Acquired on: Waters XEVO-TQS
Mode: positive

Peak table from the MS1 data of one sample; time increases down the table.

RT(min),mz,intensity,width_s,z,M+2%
1.68,283.084,1.1e7,8,-,-
1.68,283.340,1.1e7,10,-,-
1.68,282.764,1.1e7,8,-,-
1.68,282.956,9.7e6,8,-,-
1.68,282.828,9.4e6,10,-,-
1.68,283.020,8.9e6,8,-,-
1.68,87.319,8.4e6,27,-,-
1.68,87.191,7.6e6,47,-,-
1.68,195.228,7.2e6,24,-,-
1.68,195.292,6.5e6,22,-,-
1.68,114.217,6.1e6,37,-,-
1.68,114.153,5.4e6,88,-,-
1.68,100.832,5.0e6,51,-,-
1.68,177.297,3.7e6,14,-,-
1.68,96.925,3.5e6,20,-,-
1.68,140.090,3.2e6,57,-,-
1.68,194.523,2.8e6,31,-,-
1.68,69.899,2.3e6,20,-,-
1.68,139.129,2.2e6,12,-,-
1.72,86.871,9.8e6,29,-,-
1.72,86.999,8.8e6,27,-,-
1.72,86.935,8.7e6,22,-,-
1.72,126.129,8.6e6,35,-,-
1.72,194.843,8.4e6,14,-,-
1.72,195.035,8.3e6,14,-,-
1.72,86.678,8.2e6,49,-,-
1.72,195.099,8.1e6,24,-,-
1.72,86.742,7.9e6,59,-,-
1.72,194.907,7.5e6,18,-,-
1.72,194.715,7.5e6,12,-,-
1.72,126.001,7.4e6,43,-,-
1.72,86.614,7.3e6,37,-,-
1.72,194.779,7.2e6,14,-,-
1.72,194.971,6.6e6,24,-,-
1.72,194.651,6.5e6,22,-,-
1.72,194.587,6.4e6,20,-,-
1.72,87.383,5.6e6,35,-,-
1.72,328.163,4.6e6,18,-,-
1.72,152.962,3.9e6,20,-,-
1.72,220.714,3.4e6,88,-,-
1.72,98.206,3.0e6,37,-,-
1.72,139.321,2.9e6,16,-,-
1.72,138.937,2.7e6,33,-,-
1.72,126.833,2.6e6,24,-,-
1.72,132.789,2.6e6,35,-,-
1.75,128.306,5.8e6,35,-,-
1.75,126.321,5.4e6,69,-,-
1.75,153.154,5.3e6,20,-,-
1.75,153.218,4.5e6,16,-,-
1.75,153.026,4.4e6,29,-,-
1.75,149.760,4.4e6,104,-,-
1.75,327.907,4.1e6,16,-,-
1.75,153.090,3.6e6,47,-,-
1.75,168.780,3.0e6,24,-,-
1.75,97.182,2.9e6,16,-,-
1.75,235.763,2.7e6,27,-,-
1.78,236.211,4.0e6,27,-,-
1.78,139.898,3.9e6,24,-,-
1.78,149.568,3.5e6,12,-,-
1.78,179.218,3.2e6,49,-,-
1.78,168.844,3.2e6,16,-,-
1.78,138.809,3.0e6,20,-,-
1.78,139.001,2.7e6,16,-,-
1.78,113.577,2.7e6,20,-,-
1.82,343.978,2.0e7,6,-,-
1.82,327.074,1.3e7,6,-,-
1.82,326.946,1.1e7,6,-,-
1.82,125.873,6.4e6,59,-,-
1.82,85.013,6.0e6,27,-,-
1.82,327.650,5.9e6,20,-,-
1.82,85.205,5.4e6,82,-,-
1.82,85.269,5.2e6,57,-,-
1.82,85.141,5.1e6,39,-,-
1.82,328.099,5.0e6,27,-,-
1.82,126.385,4.9e6,41,-,-
1.82,327.971,4.9e6,27,-,-
1.82,139.065,4.8e6,18,-,-
1.82,328.035,4.7e6,27,-,-
1.82,84.821,4.5e6,51,-,-
1.82,328.291,4.3e6,18,-,-
1.82,138.873,3.9e6,12,-,-
1.82,327.779,3.8e6,24,-,-
1.82,194.395,3.7e6,73,-,-
1.82,134.198,3.4e6,80,-,-
1.82,98.078,3.1e6,57,-,-
1.82,126.449,3.0e6,16,-,-
1.82,96.861,2.8e6,18,-,-
1.82,170.253,2.3e6,18,-,-
1.82,224.556,2.3e6,18,-,-
1.85,113.320,5.3e6,55,-,-
1.85,112.936,4.9e6,51,-,-
1.85,170.701,3.8e6,90,-,-
1.85,128.434,3.3e6,35,-,-
1.85,128.626,2.9e6,18,-,-
1.85,153.923,2.5e6,14,-,-
1.85,198.942,2.2e6,14,-,-
1.89,111.976,6.9e6,39,-,-
1.89,111.847,6.9e6,20,-,-
1.89,101.280,5.4e6,31,-,-
1.89,153.794,2.8e6,20,-,-
